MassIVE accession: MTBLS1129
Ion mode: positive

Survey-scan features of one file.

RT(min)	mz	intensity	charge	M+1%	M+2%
6.17	336.221	2.1e4	-	-	-
6.17	280.170	1.3e4	2	39	-
6.17	564.312	1.2e4	1	39	27
6.17	295.193	8.9e3	-	-	-
6.17	507.325	6.9e3	2	74	-
6.17	502.343	6.4e3	1	32	-
6.17	269.643	6.2e3	-	-	-
6.18	276.654	2.3e4	2	25	-
6.18	301.634	1.3e4	2	40	-
6.18	318.623	7.6e3	2	36	-
6.20	474.356	4.7e4	1	23	-
6.21	90.507	1.3e4	-	-	-
6.22	399.769	7.8e3	1	15	-
6.22	332.330	8.4e3	1	22	-
6.23	124.087	2.9e4	-	-	-
6.23	371.265	7.1e3	1	29	-
6.24	303.231	1.6e4	1	20	-
6.24	271.633	6.7e3	-	-	-
6.24	504.308	6.4e4	1	24	-
6.24	98.961	9.2e3	-	-	-
6.24	499.212	6.6e3	1	27	-
6.24	272.933	6.2e3	-	-	-
6.25	184.002	9.6e3	-	-	-
6.25	796.539	1.7e4	1	38	11
6.26	292.653	6.4e4	2	32	-
6.26	630.306	1.0e4	1	37	-
6.26	284.665	6.6e3	1	29	-
6.26	546.593	1.3e4	-	-	-
6.27	336.309	3.0e4	1	18	-
6.27	782.564	1.7e4	1	43	-
6.27	725.552	9.1e3	-	-	-
6.27	808.581	7.9e3	1	51	-
6.27	331.180	7.6e3	-	-	-
6.27	291.254	5.2e4	1	16	-
6.27	255.628	3.9e4	2	26	-
6.27	538.244	2.5e4	1	30	-
6.27	757.470	1.4e4	-	-	-
6.27	151.096	1.4e4	1	18	-
6.27	555.235	1.2e4	-	-	-
6.27	288.600	1.1e4	-	-	-
6.27	329.207	1.0e4	-	-	-
6.27	380.335	9.4e3	1	22	-
6.27	265.596	9.3e3	-	-	-
6.27	375.206	8.4e3	-	-	-
6.27	467.209	8.4e3	-	-	-
6.27	560.224	8.3e3	-	-	-
6.28	335.279	5.8e4	-	-	-
6.28	247.125	5.6e4	-	-	-
6.28	490.223	2.8e4	1	24	-
6.28	259.147	1.8e4	-	-	-
6.28	436.495	1.8e4	-	-	-
6.28	492.740	1.7e4	-	-	-
6.28	472.214	1.6e4	-	-	-
6.28	603.298	1.4e4	1	24	-
6.28	484.253	1.2e4	2	58	-
6.28	510.214	1.2e4	1	30	41
6.28	929.547	1.1e4	1	56	-
6.28	719.384	7.4e3	-	-	-
6.28	238.636	6.6e3	-	-	-
6.28	401.286	6.2e3	-	-	-
6.28	454.679	7.6e4	1	33	-
6.28	945.525	7.4e4	1	37	11
6.28	454.788	4.9e4	1	29	-
6.28	713.441	3.9e4	1	36	9
6.28	282.277	3.2e4	-	-	-
6.28	907.574	2.7e4	1	40	-
6.28	433.231	2.6e4	1	20	-
6.28	465.277	1.6e4	2	52	-
6.28	358.262	1.3e4	-	-	-
6.28	431.185	8.9e3	-	-	-
6.28	476.498	8.1e3	-	-	-
6.29	513.262	3.3e4	2	40	-
6.29	739.904	1.8e4	2	77	-
6.29	505.278	1.5e4	-	-	-
6.29	393.237	9.9e3	-	-	-
6.29	540.318	7.1e3	2	53	-
6.29	474.752	7.1e3	1	36	-
6.29	342.512	6.7e3	3	42	-
6.29	486.301	4.6e4	2	59	-
6.29	971.595	1.9e4	1	58	27
6.29	472.768	1.8e4	-	-	-
6.29	993.117	1.5e4	1	44	-
6.29	494.517	1.3e4	-	-	-
6.29	988.067	1.0e4	-	-	-
6.29	760.927	8.7e3	2	82	-
6.29	506.279	8.6e3	-	-	-
6.30	669.418	7.0e4	1	27	7
6.30	752.940	1.7e4	2	89	-
6.30	482.737	1.5e4	2	39	-
6.30	981.626	1.1e4	2	126	-
6.30	792.431	1.0e4	2	68	-
6.30	660.492	9.2e3	-	-	-
6.30	647.434	7.9e3	-	-	-
6.31	177.957	2.0e4	-	-	-
6.31	366.335	1.4e4	1	25	-
6.31	990.117	1.2e4	1	26	-
6.31	277.669	1.1e4	-	-	-
6.31	685.390	8.8e3	1	40	-
6.31	837.840	8.0e3	3	139	-
6.31	260.658	7.1e3	-	-	-
6.31	499.211	7.5e4	-	-	-
6.31	280.174	5.4e4	-	-	-
6.31	500.677	4.5e4	-	-	-
6.31	992.241	4.1e4	-	-	-
6.31	502.106	4.0e4	-	-	-
6.31	499.581	3.2e4	-	-	-
6.31	992.111	3.2e4	-	-	-
6.31	992.398	2.6e4	-	-	-
6.31	503.278	2.4e4	-	-	-
6.31	297.149	1.3e4	2	31	-
6.31	260.159	1.3e4	-	-	-
6.31	478.550	1.2e4	-	-	-
6.31	926.515	1.1e4	1	43	-
6.31	336.221	7.4e3	-	-	-
6.32	754.991	7.7e4	2	97	-
6.32	625.393	7.0e4	1	27	6
6.32	524.300	5.8e4	2	36	-
6.32	599.690	3.7e4	-	-	-
6.32	499.471	3.3e4	-	-	-
6.32	763.260	2.9e4	2	99	-
6.32	518.732	2.0e4	-	-	-
6.32	771.963	1.9e4	2	84	-
6.32	522.793	1.6e4	1	34	-
6.32	500.985	1.6e4	-	-	-
6.32	521.637	1.5e4	3	73	-
6.32	516.048	1.4e4	-	-	-
6.32	485.779	1.4e4	-	-	-
6.32	374.188	1.3e4	2	39	-
6.32	507.548	1.1e4	-	-	-
6.32	342.335	1.1e4	1	20	-
6.32	268.318	1.0e4	-	-	-
6.32	641.365	9.3e3	1	39	-
6.32	997.673	9.1e3	1	47	-
6.32	159.946	9.0e3	-	-	-
6.32	291.617	8.8e3	-	-	-
6.32	796.972	8.5e3	-	-	-
6.32	730.402	8.1e3	2	74	-
6.32	773.454	7.7e3	-	-	-
6.32	140.544	6.4e3	-	-	-
6.32	298.145	6.4e3	-	-	-
6.32	296.056	6.2e3	-	-	-
6.32	774.457	6.2e3	-	-	-
6.32	184.074	7.2e4	1	6	-
6.32	356.529	5.6e4	3	54	-
6.32	267.943	3.8e4	-	-	-
6.32	269.647	2.6e4	-	-	-
6.32	289.177	2.5e4	2	41	-
6.32	525.300	2.5e4	2	42	-
6.32	258.643	2.1e4	-	-	-
6.32	351.201	1.5e4	3	66	-
6.32	485.774	1.3e4	-	-	-
6.32	805.464	1.1e4	2	84	-
6.32	270.144	7.3e3	-	-	-
6.32	603.408	7.0e3	-	-	-
6.32	148.532	6.5e3	-	-	-
6.33	526.300	6.3e4	2	54	-
6.33	502.285	3.1e4	-	-	-
6.33	534.791	1.2e4	1	33	-
6.33	595.259	8.3e3	1	33	-
6.33	543.274	8.3e3	2	49	-
6.33	275.634	6.5e3	-	-	-
6.33	566.293	6.2e3	-	-	-
6.33	444.367	2.8e4	1	26	-
6.33	564.314	2.5e4	-	-	-
6.33	557.798	1.4e4	2	41	-
6.33	565.782	1.2e4	-	-	-
6.33	557.289	8.6e3	-	-	-
6.33	603.413	7.7e3	-	-	-
6.34	597.281	3.7e4	1	31	-
6.34	765.976	3.0e4	2	86	-
6.34	277.154	2.5e4	-	-	-
6.34	775.984	2.5e4	2	93	-
6.34	797.472	1.4e4	2	81	-
6.34	559.383	1.3e4	-	-	-
6.34	788.979	8.2e3	2	99	-
6.34	566.302	6.3e3	-	-	-
6.34	528.320	7.0e4	2	44	-
6.34	520.328	5.5e4	1	14	-
6.34	301.633	1.7e4	2	41	-
6.34	240.099	1.2e4	-	-	-
6.34	570.354	1.2e4	1	31	-
6.34	602.273	8.1e3	-	-	-
6.34	586.305	6.8e3	1	26	-
6.34	778.982	6.3e3	2	108	-
6.35	309.624	4.7e4	2	31	-
6.35	522.589	4.2e4	-	-	-
6.35	318.118	9.5e3	-	-	-
6.35	318.616	8.7e3	2	32	-
6.35	272.666	1.3e4	2	39	-
6.35	504.344	7.0e3	-	-	-
6.36	606.308	1.7e4	1	27	-
6.36	603.296	1.6e4	1	23	10
6.36	553.312	6.4e3	-	-	-
6.36	400.810	9.4e3	-	-	-
6.36	560.411	9.0e3	1	32	-
6.36	555.290	7.2e3	-	-	-
6.36	435.301	7.1e3	-	-	-
6.36	532.619	6.4e3	-	-	-
6.37	332.332	4.2e4	1	21	-
6.37	400.705	3.4e4	1	17	-
6.37	471.330	3.2e4	-	-	-
6.37	516.386	1.5e4	1	30	-
6.37	509.289	7.4e3	-	-	-
6.37	488.583	7.2e3	-	-	-
6.37	421.233	3.7e4	-	-	-
6.37	399.251	2.5e4	-	-	-
6.37	422.324	2.3e4	1	24	-
6.37	465.261	6.3e3	-	-	-
6.38	427.305	4.1e4	-	-	-
6.38	383.278	3.0e4	-	-	-
6.38	472.360	2.6e4	1	29	-
6.38	271.154	1.1e4	1	19	-
6.38	405.463	8.2e3	-	-	-
6.38	356.279	6.8e3	-	-	-
6.38	97.991	2.6e4	-	-	-
6.38	428.330	2.4e4	1	23	-
6.38	384.307	1.1e4	1	24	-
6.38	98.961	9.4e3	-	-	-
6.39	214.918	2.3e4	-	-	-
6.39	90.507	1.3e4	-	-	-
6.39	408.291	1.1e4	1	31	9
6.39	123.040	9.9e3	-	-	-
6.39	130.966	7.6e3	-	-	-
6.39	255.945	7.2e3	-	-	-
6.39	112.977	7.1e3	-	-	-
6.39	124.086	2.7e4	-	-	-
6.39	84.960	2.0e4	-	-	-
6.39	142.976	1.9e4	-	-	-
6.39	317.208	1.5e4	-	-	-
6.39	143.995	1.0e4	-	-	-
6.39	473.264	8.2e3	1	22	-
6.40	214.090	3.6e4	-	-	-
6.40	81.520	2.1e4	-	-	-
6.40	303.231	1.6e4	1	19	-
6.40	327.247	1.0e4	1	19	-
6.40	110.008	1.0e4	-	-	-
6.40	167.012	8.5e3	-	-	-
6.40	184.002	7.5e3	-	-	-
6.40	337.273	7.2e3	1	28	-
6.40	61.008	6.6e3	-	-	-
6.40	158.027	2.2e4	-	-	-
6.40	507.297	1.1e4	-	-	-
6.40	140.999	9.8e3	-	-	-
6.40	399.769	8.0e3	-	-	-
6.41	371.266	8.4e3	1	29	-
6.41	115.963	6.2e3	-	-	-
6.42	782.564	2.7e4	1	39	-
6.42	808.580	1.1e4	1	40	-
6.43	629.313	1.5e4	1	25	-
6.43	278.604	1.3e4	-	-	-
6.43	725.553	1.3e4	1	40	-
6.43	301.607	1.2e4	2	29	-
6.43	572.371	1.0e4	1	26	-
6.43	586.241	6.7e3	-	-	-
6.43	470.384	1.4e4	-	-	-
6.43	284.330	1.3e4	1	21	-
6.43	316.230	9.3e3	-	-	-
6.43	581.251	8.7e3	-	-	-
6.44	546.344	3.5e4	1	13	-
6.44	457.203	3.3e4	-	-	-
6.44	518.759	2.1e4	1	10	-
6.44	536.228	1.7e4	1	31	41
6.44	510.268	1.3e4	2	65	-
6.44	268.633	1.2e4	-	-	-
6.44	475.431	7.8e3	-	-	-
6.44	959.603	7.3e4	1	42	12
6.44	459.245	5.4e4	-	-	-
6.44	251.642	4.2e4	2	41	-
6.44	498.231	3.2e4	-	-	-
6.44	491.294	2.9e4	2	54	-
6.44	502.517	2.0e4	-	-	-
6.44	757.907	1.9e4	2	87	-
6.44	758.921	8.8e3	2	57	-
6.44	954.512	8.2e3	-	-	-
6.45	959.609	7.1e4	1	44	12
6.45	481.819	5.5e4	-	-	-
6.45	239.636	5.4e4	2	23	-
6.45	308.294	4.9e4	1	22	-
6.45	462.518	2.7e4	-	-	-
6.45	981.577	2.1e4	-	-	-
6.45	419.253	1.8e4	-	-	-
6.45	539.279	1.2e4	2	43	-
6.45	778.930	1.1e4	2	85	-
6.45	737.905	9.0e3	-	-	-
6.45	252.643	8.6e3	-	-	-
6.45	936.502	8.4e3	1	49	-
6.45	265.253	6.6e3	-	-	-
6.45	422.304	7.5e4	1	19	3
6.45	440.526	5.4e4	-	-	-
6.45	239.633	5.3e4	2	23	-
6.45	957.557	3.8e4	1	35	-
6.45	435.219	3.5e4	1	18	-
6.45	440.692	9.3e3	-	-	-
6.46	397.271	2.7e4	1	18	-
6.46	512.317	2.4e4	2	66	-
6.46	919.607	1.6e4	1	44	-
6.46	471.294	1.2e4	-	-	-
6.46	470.287	1.7e4	2	56	-
6.46	757.919	1.4e4	-	-	-
6.46	322.635	8.4e3	-	-	-
6.46	497.751	7.1e3	-	-	-
6.46	912.495	6.7e3	-	-	-
6.46	894.491	6.7e3	1	44	-
6.46	529.292	6.5e3	2	53	-
6.47	426.566	7.5e4	1	13	-
6.47	917.594	3.6e4	1	44	-
6.47	426.731	1.6e4	-	-	-
6.47	939.567	1.2e4	1	58	56
6.47	738.938	8.4e3	-	-	-
6.47	290.640	6.9e3	-	-	-
6.47	271.650	6.4e3	2	36	-
6.47	625.455	5.8e4	1	28	5
6.47	524.157	5.8e4	-	-	-
6.47	523.000	4.3e4	-	-	-
6.47	184.072	2.9e4	-	-	-
6.47	526.887	2.0e4	-	-	-
6.47	801.999	1.4e4	2	100	-
6.47	533.840	1.2e4	-	-	-
6.47	533.340	9.9e3	1	39	-
6.47	486.269	8.9e3	-	-	-
6.47	501.302	8.8e3	2	42	-
6.47	509.288	8.8e3	2	39	-
6.47	715.893	7.5e3	2	69	-
6.47	271.646	7.3e3	-	-	-
6.48	560.311	6.5e4	1	22	-
6.48	420.288	5.6e4	1	22	-
6.48	272.666	5.3e4	1	21	-
6.48	717.942	4.4e4	2	69	-
6.48	476.372	4.2e4	1	26	5
6.48	998.590	3.7e4	-	-	-
6.48	477.779	1.3e4	-	-	-
6.48	518.774	9.8e3	-	-	-
6.48	528.361	8.8e3	-	-	-
6.48	590.330	7.5e3	1	36	-
6.48	913.530	6.8e4	1	41	30
6.48	482.583	6.5e4	-	-	-
6.48	439.796	6.1e4	-	-	-
6.48	606.307	5.6e4	1	26	6
6.48	284.295	4.7e4	1	19	-
6.48	875.584	4.0e4	1	40	24
6.48	491.311	3.6e4	2	63	-
6.48	417.236	3.5e4	1	21	-
6.48	439.939	3.3e4	-	-	-
6.48	364.259	3.0e4	-	-	-
6.48	474.228	2.3e4	-	-	-
6.48	289.658	1.9e4	2	36	-
6.48	736.916	1.6e4	2	81	-
6.48	508.285	1.5e4	2	47	-
6.48	251.149	1.3e4	-	-	-
6.48	521.828	1.2e4	-	-	-
6.48	870.489	1.2e4	1	43	26
6.48	897.556	1.1e4	1	56	40
6.48	282.652	9.7e3	-	-	-
6.48	442.535	9.0e3	-	-	-
6.48	507.286	8.1e3	-	-	-
6.48	660.533	7.6e3	1	38	-
6.48	770.961	7.1e3	2	85	-
6.48	956.059	7.1e3	-	-	-
6.48	441.047	6.8e3	-	-	-
6.48	709.957	6.6e3	1	66	-
6.48	471.326	6.4e3	-	-	-
6.49	485.264	4.0e4	-	-	-
6.49	479.298	3.5e4	2	41	-
6.49	456.218	3.3e4	-	-	-
6.49	476.746	1.1e4	-	-	-
6.49	449.785	1.1e4	-	-	-
6.49	460.500	9.6e3	-	-	-
6.49	728.933	7.8e3	2	84	-
6.49	694.886	7.7e3	2	68	-
6.49	260.658	6.5e4	2	25	-
6.49	494.218	1.1e4	1	32	51
6.49	451.211	9.8e3	-	-	-
6.50	322.630	1.3e4	2	33	-
6.50	247.630	1.0e4	2	26	-
6.50	623.297	9.2e3	1	26	-
6.50	544.576	4.2e4	-	-	-
6.50	506.279	1.4e4	-	-	-
6.50	530.325	1.0e4	-	-	-
6.50	257.598	9.5e3	-	-	-
6.50	539.240	7.9e3	-	-	-
6.50	566.320	6.3e3	1	26	-
6.51	321.212	2.1e4	-	-	-
6.52	259.641	6.0e4	-	-	-
6.52	548.370	4.7e4	1	27	-
6.52	327.289	9.5e3	1	24	-
6.52	562.243	9.2e3	-	-	-
6.52	570.352	1.5e4	1	24	-
6.52	629.313	1.4e4	1	24	-
6.52	503.301	1.2e4	-	-	-
6.52	293.663	6.4e3	2	30	-
6.52	564.298	6.3e3	-	-	-
6.53	594.353	5.2e4	1	28	-
6.53	468.308	3.1e4	1	18	-
6.53	305.662	1.9e4	2	29	-
6.53	259.634	4.6e4	-	-	-
6.53	300.992	8.2e3	1	21	-
6.53	363.319	6.3e3	-	-	-
6.54	414.357	1.9e4	1	23	-
6.54	533.386	9.5e3	-	-	-
6.54	503.292	8.0e3	-	-	-
